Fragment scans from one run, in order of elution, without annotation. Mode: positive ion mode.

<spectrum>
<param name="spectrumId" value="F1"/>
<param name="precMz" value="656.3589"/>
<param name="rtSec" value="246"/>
<peak_mz>647.8478 648.3486 648.8484 656.3610 625.8501 626.3522 227.1396 649.3451 241.1536 639.8331 133.0600 312.1922 626.8562 298.1731 581.8160</peak_mz>
<I>100 66 24 21 15 10 10 9 8 6 5 5 5 5 4</I>
</spectrum>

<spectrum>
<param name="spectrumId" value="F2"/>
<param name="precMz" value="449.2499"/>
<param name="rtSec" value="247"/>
<peak_mz>333.2206 201.1233 447.2778 333.7229 133.0594 371.1772 401.2209 169.1333 229.1176 197.1290 445.2356 241.1551 213.1594 437.9073 244.1638 434.2432 443.9125 227.1393 100.0749 445.7374 226.1535 120.0795 200.1028 334.2266 281.1487 274.1293 312.1953 141.1023</peak_mz>
<I>100 74 67 45 26 21 20 19 18 17 17 16 14 13 12 12 11 11 10 10 10 9 7 7 7 7 7 6</I>
</spectrum>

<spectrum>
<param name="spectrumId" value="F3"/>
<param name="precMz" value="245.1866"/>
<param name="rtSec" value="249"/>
<peak_mz>107.0481 120.0795 105.0689 148.0751 98.0583 132.1014 103.0540 130.0659 195.0907 198.1142 120.0219 126.1026 177.1054 106.0514 154.0713 242.1191 199.0749 119.0707 104.0505 201.1020 106.0657 139.0017 130.0072 133.0287 147.0550 126.0541 104.0269 110.0805</peak_mz>
<I>100 72 60 30 26 25 23 17 16 15 15 15 15 14 14 13 13 12 12 12 10 10 10 10 10 10 9 9</I>
</spectrum>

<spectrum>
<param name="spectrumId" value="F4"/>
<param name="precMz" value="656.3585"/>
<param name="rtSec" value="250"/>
<peak_mz>647.8476 648.3472 648.8456 656.3606 625.8533 241.1547 227.1394 649.3477 626.3519 133.0591 312.1913 639.3358 298.1759 581.8223 626.8539 101.0693</peak_mz>
<I>100 71 34 29 17 14 11 10 9 7 6 6 6 5 5 5</I>
</spectrum>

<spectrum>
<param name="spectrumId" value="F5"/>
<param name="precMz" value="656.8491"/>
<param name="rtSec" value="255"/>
<peak_mz>648.3405 648.8409 656.8528 649.3423 626.3463 241.1544 647.8492 626.8459 227.1391 312.1924 133.0605 582.3130 298.1776 649.8445 627.3504 213.1604 639.8265 263.1379 528.2668 101.0702 199.1444 582.8151 200.1034</peak_mz>
<I>100 66 49 26 22 20 19 15 14 11 9 9 8 6 6 6 6 5 4 4 4 4 4</I>
</spectrum>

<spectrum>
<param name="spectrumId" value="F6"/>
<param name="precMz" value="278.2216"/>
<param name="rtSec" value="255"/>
<peak_mz>114.0906 142.0861 120.0795 230.1974 220.0884 185.1647 134.0263 213.1646 136.0753 192.0938 142.1214 105.0681 112.0863 132.1013 228.1827 100.0741 221.0923 231.2012 188.1768 131.1285 200.1282 197.1275 203.0864 121.0829 157.1091 235.1104 134.9563 205.0983</peak_mz>
<I>100 59 49 47 37 27 20 20 16 15 12 10 9 9 8 8 8 8 8 7 6 6 6 5 5 5 5 5</I>
</spectrum>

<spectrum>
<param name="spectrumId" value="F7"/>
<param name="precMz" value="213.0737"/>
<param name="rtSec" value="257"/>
<peak_mz>98.0588 165.0227 138.1259 211.1423 154.0743 114.0897 120.0434 103.0516 167.0612 164.0727 183.1494 118.0638 131.0503 151.0853 210.0228 137.0439 110.0577 120.0805 115.0537 100.0743 112.0854 99.0371 129.0126 185.0731 129.0461 209.1074 99.0627 161.1091</peak_mz>
<I>100 59 50 48 48 42 39 39 28 27 26 26 23 22 22 20 20 19 17 17 14 14 14 14 13 13 13 13</I>
</spectrum>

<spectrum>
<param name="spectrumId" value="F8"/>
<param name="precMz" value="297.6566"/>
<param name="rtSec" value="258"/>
<peak_mz>114.0907 120.0803 142.0856 148.0746 103.0519 201.0550 95.0586 107.0484 126.1032 152.0695 110.0702 160.1446 295.1657 130.0502 132.0818 224.1281 159.0924 213.1581 105.0703 129.1022 193.0160 130.0646 146.0604 171.0809 96.0804 108.0421 159.0357 173.0552</peak_mz>
<I>100 71 24 19 18 18 16 16 16 13 12 12 12 12 11 11 11 10 10 10 10 9 9 9 9 8 8 8</I>
</spectrum>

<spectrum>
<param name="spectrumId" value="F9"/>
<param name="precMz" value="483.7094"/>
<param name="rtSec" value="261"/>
<peak_mz>475.1965 475.6967 160.0756 120.0802 476.1995 186.0545 158.0604 166.0857 466.6824 173.0923 253.1184 461.1991 398.1807 395.6639 300.0992 476.7013</peak_mz>
<I>100 49 18 17 15 11 10 8 7 6 6 5 5 5 4 4</I>
</spectrum>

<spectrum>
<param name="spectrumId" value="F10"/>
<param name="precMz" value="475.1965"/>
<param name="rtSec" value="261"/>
<peak_mz>471.2813 211.1446 183.1493 358.1987 472.2838 120.0804 359.2003 212.1457 324.2263 473.2881 261.1448 184.1514 455.2489 133.0842 313.1895 129.1006 150.0582 227.1745 146.0613 303.1493 126.0551 263.1416 424.1919 471.3539 360.6832 148.0612 471.2374 262.1456</peak_mz>
<I>100 79 63 48 46 25 20 15 14 13 12 9 9 8 8 7 7 6 6 6 5 5 5 5 5 5 4 4</I>
</spectrum>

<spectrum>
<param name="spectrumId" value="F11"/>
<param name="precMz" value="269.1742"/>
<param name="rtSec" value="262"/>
<peak_mz>120.0798 170.0588 159.0912 112.0836 119.0584 100.1111 123.0530 129.1014 217.1371 128.0712 107.0489 105.0714 138.0528 140.0720 108.0807 130.0655 267.1172 194.9910 165.0891 126.1028 151.0861 156.0800 189.0999 129.0684 110.0716 166.9958 177.1082 207.1102</peak_mz>
<I>100 99 86 67 64 64 59 57 57 51 48 47 47 46 45 44 44 43 41 40 40 40 40 39 39 38 36 36</I>
</spectrum>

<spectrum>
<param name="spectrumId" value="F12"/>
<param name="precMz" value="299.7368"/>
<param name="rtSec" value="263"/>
<peak_mz>114.0905 142.0855 105.0694 213.1617 114.0541 96.0788 115.0935 170.0614 159.0930 112.0842 110.0693 133.0311 196.1329 118.0643 134.9561 97.0757 110.0594 129.0702 284.1396 151.0837 166.0963 118.9241 130.0628 173.0594 129.1001 143.1157 160.1430 113.0704</peak_mz>
<I>100 42 15 14 13 11 10 10 8 8 7 7 7 7 7 7 7 6 6 6 6 6 5 5 5 5 5 5</I>
</spectrum>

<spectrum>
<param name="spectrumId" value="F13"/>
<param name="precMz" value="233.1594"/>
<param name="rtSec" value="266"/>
<peak_mz>220.1447 177.1387 194.1654 112.0864 162.1240 173.0414 131.0481 188.1178 153.1023 105.0674 159.0905 214.1328 128.0699 145.0957 231.1709 146.0679 152.0337 216.7986 168.1002 122.0834 130.0629 126.1010 174.0566 220.0876 221.1543 150.0554 136.1095 114.0998</peak_mz>
<I>100 36 27 23 21 21 16 15 13 13 12 11 10 10 10 9 9 9 9 9 8 8 8 8 8 8 7 7</I>
</spectrum>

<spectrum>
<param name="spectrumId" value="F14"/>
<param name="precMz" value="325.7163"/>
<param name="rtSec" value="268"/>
<peak_mz>104.0517 150.0579 146.0629 133.0312 98.0587 129.1012 226.1548 269.1750 174.0574 188.0702 148.0596 169.1324 249.1317 120.0799 147.0659 105.0540 102.0531 106.0470 116.0709</peak_mz>
<I>100 66 51 29 17 16 12 11 9 7 5 5 5 4 4 4 4 4 4</I>
</spectrum>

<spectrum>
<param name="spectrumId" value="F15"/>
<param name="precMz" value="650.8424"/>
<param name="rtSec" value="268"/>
<peak_mz>642.3301 642.8316 643.3322 650.8432 620.3354 227.1387 620.8404 298.1759 643.8317 133.0594 529.2665 633.8173 315.2019 621.3363 426.2385</peak_mz>
<I>100 56 30 19 19 19 14 13 10 9 5 5 4 4 4</I>
</spectrum>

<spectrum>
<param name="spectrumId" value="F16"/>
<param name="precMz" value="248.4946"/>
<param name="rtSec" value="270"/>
<peak_mz>188.0705 130.0644 233.1587 159.0918 126.1019 170.0596 146.0591 112.0861 115.0856 214.1516 242.1972 132.0797 225.1709 144.0802 189.0742 118.0642 142.0645 131.0677 97.0748 239.1500 233.8275 205.0970 183.1487 188.1501 221.1602 95.0588 114.1018 154.0967</peak_mz>
<I>100 90 62 58 58 37 32 29 27 27 23 20 20 15 12 12 11 10 8 8 8 8 7 7 7 7 7 6</I>
</spectrum>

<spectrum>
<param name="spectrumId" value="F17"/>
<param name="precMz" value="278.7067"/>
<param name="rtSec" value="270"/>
<peak_mz>131.0485 220.0877 192.0952 120.0798 103.0529 203.0845 197.1295 105.0680 221.0920 205.1010 235.1158 132.0504 214.1187 122.0953 202.0792 166.0844 236.1267 102.0550 130.0653 146.0605 204.0893 191.0862 229.1548 159.0914 118.0682 95.0577 231.0805 104.0519</peak_mz>
<I>100 92 36 32 17 16 16 15 14 14 13 12 12 11 11 11 11 11 10 10 10 9 9 9 8 8 8 8</I>
</spectrum>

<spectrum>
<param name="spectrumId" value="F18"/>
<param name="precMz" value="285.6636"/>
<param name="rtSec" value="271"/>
<peak_mz>120.0800 166.0864 162.0915 208.0973 114.0903 121.0836 185.1286 167.0890 100.1105</peak_mz>
<I>100 55 31 11 9 7 6 5 4</I>
</spectrum>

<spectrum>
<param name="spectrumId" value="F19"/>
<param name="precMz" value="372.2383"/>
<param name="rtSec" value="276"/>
<peak_mz>372.2378 279.1981 279.6995 188.0706 159.0914 363.7245 173.0419 342.7137 225.1710 112.0859 364.2266 205.0973 214.1442 223.1568 270.1932 253.1657 183.1493 271.1853 131.0484 115.0854 280.2009 157.1080 288.2038 130.0639 242.1981 287.2196</peak_mz>
<I>100 31 10 7 6 6 4 4 3 3 3 2 2 2 2 2 2 2 2 1 1 1 1 1 1 1</I>
</spectrum>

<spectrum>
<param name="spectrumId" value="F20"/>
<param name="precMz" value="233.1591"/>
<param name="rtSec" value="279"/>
<peak_mz>159.0921 188.0712 132.0794 112.0851 217.0869 146.0588 130.0653 157.1076 173.0412 120.0805 142.0645 158.0843 131.0483 170.0597 189.0905 183.1487 126.1016 225.1726 115.0854 97.0744 174.1354 120.0435 114.1036 111.0432 115.0521 118.0640 144.0795 127.0858</peak_mz>
<I>100 47 28 26 24 22 22 21 20 17 15 14 13 13 12 12 12 11 10 10 9 9 8 7 6 6 6 6</I>
</spectrum>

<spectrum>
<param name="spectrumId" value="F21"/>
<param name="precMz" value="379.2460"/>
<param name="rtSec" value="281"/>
<peak_mz>379.2455 286.2058 286.7072 188.0705 159.0916 126.1017 230.1649 205.0973 256.2130 239.1866 112.0859 284.2084 349.7216 370.7327 287.2085 253.1659 301.2344 115.0856 263.2031</peak_mz>
<I>100 30 10 7 6 4 3 3 2 2 2 2 2 2 2 1 1 1 1</I>
</spectrum>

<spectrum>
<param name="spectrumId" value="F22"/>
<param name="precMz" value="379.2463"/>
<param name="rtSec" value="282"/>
<peak_mz>379.2456 286.2058 286.7073 188.0706 159.0918 126.1017 230.1650 205.0971 112.0860 256.2133 349.7217 239.1868 284.2086 370.7322 287.2087 115.0857 301.2346 253.1661 263.2030</peak_mz>
<I>100 30 9 7 5 4 3 3 2 2 2 2 2 2 2 2 2 1 1</I>
</spectrum>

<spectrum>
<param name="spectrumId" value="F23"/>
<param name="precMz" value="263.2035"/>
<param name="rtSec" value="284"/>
<peak_mz>131.0486 103.0535 130.0641 249.1601 146.0601 120.0799 112.0853 132.0520 188.0699 159.0915 126.1016 115.0860 203.1544 188.1492 256.2150</peak_mz>
<I>100 23 13 12 11 9 8 8 7 6 6 5 4 4 4</I>
</spectrum>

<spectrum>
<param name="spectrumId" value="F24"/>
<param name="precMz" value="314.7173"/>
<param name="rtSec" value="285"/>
<peak_mz>114.0903 142.0856 213.1598 188.1757 185.1648 301.2598 196.1331 115.0936 143.0889 150.1290 220.1676 171.1491 214.1631 227.1754</peak_mz>
<I>100 90 42 24 19 10 9 7 6 6 6 5 5 4</I>
</spectrum>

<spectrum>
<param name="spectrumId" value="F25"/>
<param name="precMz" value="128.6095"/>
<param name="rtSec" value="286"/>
<peak_mz>103.0517 127.0543 102.0381 117.0537 95.0493 97.0543 114.9623</peak_mz>
<I>100 87 23 23 22 19 17</I>
</spectrum>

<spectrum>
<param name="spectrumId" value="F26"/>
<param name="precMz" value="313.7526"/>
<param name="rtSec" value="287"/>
<peak_mz>142.0856 114.0903 213.1597 188.1756 185.1649 301.2598 313.7522 196.1331 143.0890 220.1677 115.0934 214.1630 171.1491 150.1290 227.1754</peak_mz>
<I>100 98 50 29 22 12 12 9 8 7 7 6 6 6 6</I>
</spectrum>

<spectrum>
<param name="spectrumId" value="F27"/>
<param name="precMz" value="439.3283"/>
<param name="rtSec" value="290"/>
<peak_mz>129.1014 120.0795 181.0980 136.0612 229.1554 185.1619 209.0900 230.1589 286.2082 201.1223 121.0835 134.0250 379.2455 167.0801 326.2446 175.1071 201.0579 142.1231 148.0599 324.2284 109.0272 133.0595 253.1637 159.0936 159.1141 280.1404 213.0933 147.1132</peak_mz>
<I>100 68 55 53 44 42 42 29 28 27 26 25 25 25 25 24 24 22 22 22 22 22 21 21 21 21 20 19</I>
</spectrum>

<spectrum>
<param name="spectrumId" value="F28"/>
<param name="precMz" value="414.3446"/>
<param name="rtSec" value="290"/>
<peak_mz>149.0238 283.1205 112.0848 133.0308 188.0716 321.2266 120.0807 114.0887 126.1006 115.0875 130.0639 110.0595 159.0922 105.0326 110.0685 253.1698 379.2471 230.1314 241.1291 201.0526 172.1343 185.1667 278.1198 297.0762 128.0702 130.0877 222.1102 136.0608</peak_mz>
<I>100 85 65 65 60 59 55 53 53 51 51 50 50 46 44 44 44 41 40 39 39 39 38 37 35 35 35 34</I>
</spectrum>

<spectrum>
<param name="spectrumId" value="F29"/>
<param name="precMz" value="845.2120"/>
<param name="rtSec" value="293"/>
<peak_mz>348.0709 136.0612 349.0733 540.0354 410.0260</peak_mz>
<I>100 80 12 7 4</I>
</spectrum>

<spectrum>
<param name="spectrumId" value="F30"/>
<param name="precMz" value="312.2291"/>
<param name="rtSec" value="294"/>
<peak_mz>114.0904 142.0857 213.1600 128.0702 120.0792 110.0695 185.1653 188.1756 131.0493 115.0927 134.0264 103.0524 150.1270 159.0436 171.1482 196.1335 111.0423</peak_mz>
<I>100 43 13 11 10 10 9 9 8 5 5 5 5 5 5 4 4</I>
</spectrum>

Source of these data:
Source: Photorhabdus or Xenorhabdus
Mass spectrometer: impact
Preparation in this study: Bacterial cultures grown in two media, extracted with methanol, analysed by LC-MS/MS on a Bruker impact qTOF.
Method: Bruker impact qTOF LC-MS/MS
Extract: methanol
Material: bacterial culture extract
Project: PhotoXeno Thai screen
Keywords: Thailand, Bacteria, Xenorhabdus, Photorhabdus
